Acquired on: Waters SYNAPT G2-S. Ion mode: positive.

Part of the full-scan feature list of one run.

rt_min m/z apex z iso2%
10.97 206.902 8.5e1 - -
10.97 149.133 8.3e1 - -
10.99 228.893 2.7e2 - -
10.99 272.878 2.6e2 - -
10.99 209.164 2.4e2 - -
10.99 114.948 2.0e2 - -
10.99 214.893 2.0e2 - -
10.99 190.964 1.7e2 - -
10.99 199.868 1.6e2 - -
11.00 137.964 3.7e2 - -
11.00 195.931 2.5e2 - -
11.00 194.925 2.4e2 - -
11.00 250.892 2.1e2 - -
11.00 166.945 1.9e2 - -
11.00 294.883 1.9e2 - -
11.00 260.876 1.6e2 - -
11.00 379.018 1.5e2 - -
11.00 143.860 1.4e2 - -
11.00 178.893 1.4e2 - -
11.02 271.242 1.0e2 - -
11.06 196.883 2.8e2 - -
11.06 350.875 1.4e2 - -
11.06 174.877 1.4e2 - -
11.06 206.907 1.2e2 - -
11.06 167.939 1.2e2 - -
11.06 195.874 1.2e2 - -
11.06 211.917 9.6e1 - -
11.06 336.894 8.8e1 - -
11.08 257.877 4.1e2 - -
11.08 224.128 3.6e2 - -
11.08 139.963 3.2e2 - -
11.08 245.865 3.1e2 - -
11.08 258.886 3.1e2 - -
11.08 136.931 2.6e2 - -
11.08 170.866 2.2e2 - -
11.08 189.945 2.0e2 - -
11.08 198.917 2.0e2 - -
11.08 175.920 1.9e2 - -
11.08 292.885 1.8e2 - -
11.08 197.921 1.8e2 - -
11.08 204.946 1.7e2 - -
11.08 319.792 1.6e2 - -
11.08 249.908 1.5e2 - -
11.08 207.174 1.3e2 - -
11.08 156.975 1.2e2 - -
11.08 170.975 1.1e2 - -
11.10 152.952 2.7e2 - -
11.10 200.879 1.7e2 - -
11.10 286.892 1.5e2 - -
11.10 300.875 1.2e2 - -
11.10 169.089 1.2e2 - -
11.10 189.868 1.1e2 - -
11.10 203.105 8.6e1 - -
11.12 295.243 8.3e1 - -
11.13 203.085 1.7e2 - -
11.13 203.144 1.5e2 - -
11.13 215.201 1.2e2 - -
11.13 147.117 1.0e2 - -
11.13 357.068 9.7e1 - -
11.13 209.013 9.3e1 - -
11.15 217.101 2.1e2 - -
11.15 133.101 1.5e2 - -
11.15 178.871 1.3e2 - -
11.15 147.081 1.2e2 - -
11.15 243.210 1.1e2 - -
11.15 256.264 1.1e2 - -
11.15 305.873 1.1e2 - -
11.15 202.079 1.1e2 - -
11.15 146.974 1.1e2 - -
11.17 203.903 4.0e2 - -
11.17 144.867 3.8e2 - -
11.17 137.965 2.8e2 - -
11.17 148.976 2.1e2 - -
11.17 115.964 1.8e2 - -
11.17 306.882 1.7e2 - -
11.17 140.964 1.6e2 - -
11.17 277.875 1.1e2 - -
11.19 127.979 4.2e2 - -
11.19 118.979 1.6e2 - -
11.19 134.959 8.0e1 - -
11.21 171.100 1.3e2 - -
11.21 300.298 9.2e1 - -
11.23 300.060 2.2e2 - -
11.23 298.084 2.0e2 - -
11.23 201.045 1.6e2 - -
11.23 180.109 1.5e2 - -
11.23 272.267 1.4e2 - -
11.25 251.122 1.9e2 - -
11.25 220.884 1.5e2 - -
11.25 312.866 1.4e2 - -
11.25 120.958 8.5e1 - -
11.26 248.898 4.2e2 - -
11.26 216.871 4.2e2 - -
11.26 232.883 4.0e2 - -
11.26 162.878 3.3e2 - -
11.26 185.894 3.2e2 - -
11.26 219.871 3.1e2 - -
11.26 144.868 3.0e2 - -
11.26 266.873 2.4e2 - -
11.26 194.926 2.4e2 - -
11.26 290.888 2.3e2 - -
11.26 174.952 2.2e2 - -
11.26 235.870 2.1e2 - -
11.26 220.936 1.9e2 - -
11.26 150.112 1.7e2 - -
11.26 240.889 1.6e2 - -
11.26 363.790 1.6e2 - -
11.26 294.882 1.6e2 - -
11.26 172.153 1.4e2 - -
11.26 279.836 1.4e2 - -
11.26 188.906 1.2e2 - -
11.28 254.889 4.2e2 - -
11.28 136.953 3.9e2 - -
11.28 224.927 3.7e2 - -
11.28 217.860 3.3e2 - -
11.28 200.951 3.1e2 - -
11.28 280.871 2.9e2 - -
11.28 302.819 2.6e2 - -
11.28 208.913 2.6e2 - -
11.28 250.858 2.3e2 - -
11.28 217.105 2.3e2 - -
11.28 280.834 2.1e2 - -
11.28 139.988 2.1e2 - -
11.28 195.931 2.0e2 - -
11.28 176.915 2.0e2 - -
11.28 266.886 1.9e2 - -
11.28 290.852 1.8e2 - -
11.28 206.887 1.8e2 - -
11.28 143.860 1.7e2 - -
11.28 303.883 1.6e2 - -
11.28 189.000 1.4e2 - -
11.30 257.247 3.9e2 - -
11.30 134.061 1.5e2 - -
11.30 188.129 1.4e2 - -
11.30 203.179 1.4e2 - -
11.30 269.226 1.4e2 - -
11.31 219.211 1.4e2 - -
11.31 187.148 1.2e2 - -
11.34 241.884 4.3e2 - -
11.34 162.969 4.2e2 - -
11.34 129.979 2.4e2 - -
11.34 150.969 2.3e2 - -
11.34 196.883 2.3e2 - -
11.34 182.961 2.0e2 - -
11.34 198.899 1.9e2 - -
11.34 230.867 1.8e2 - -
11.34 258.863 1.8e2 - -
11.34 156.975 1.7e2 - -
11.34 413.266 1.6e2 - -
11.34 212.949 1.5e2 - -
11.34 222.112 1.5e2 - -
11.34 138.972 1.5e2 - -
11.34 247.943 1.5e2 - -
11.34 238.878 1.4e2 - -
11.34 226.922 1.3e2 - -
11.36 194.117 4.1e2 - -
11.36 209.165 3.8e2 - -
11.36 224.128 3.8e2 - -
11.36 197.920 2.8e2 - -
11.36 228.892 2.7e2 - -
11.36 174.900 2.6e2 - -
11.36 254.868 2.3e2 - -
11.36 186.898 2.0e2 - -
11.36 128.950 2.0e2 - -
11.36 270.886 1.7e2 - -
11.36 188.878 1.4e2 - -
11.36 154.919 1.1e2 - -
11.37 170.976 1.4e2 - -
11.37 176.984 1.2e2 - -
11.37 186.185 1.1e2 - -
11.39 257.226 1.5e2 - -
11.39 266.998 1.4e2 - -
11.41 229.235 9.9e1 - -
11.43 148.954 1.5e2 - -
11.43 350.869 1.5e2 - -
11.43 147.117 1.5e2 - -
11.43 329.865 1.2e2 - -
11.43 267.871 1.1e2 - -
11.44 108.958 2.6e2 - -
11.44 274.878 1.7e2 - -
11.44 260.887 1.7e2 - -
11.44 303.883 1.6e2 - -
11.44 290.796 1.5e2 - -
11.44 320.863 1.4e2 - -
11.44 102.948 1.3e2 - -
11.46 265.131 4.1e2 - -
11.46 137.964 3.4e2 - -
11.46 259.870 2.8e2 - -
11.46 265.874 2.5e2 - -
11.46 136.931 2.5e2 - -
11.46 276.892 1.8e2 - -
11.46 287.893 1.7e2 - -
11.46 195.875 1.4e2 - -
11.46 272.861 9.0e1 - -
11.49 203.142 1.9e2 - -
11.49 201.163 1.1e2 - -
11.49 188.131 1.1e2 - -
11.49 153.067 1.0e2 - -
11.49 299.076 9.1e1 - -
11.49 284.050 8.2e1 - -
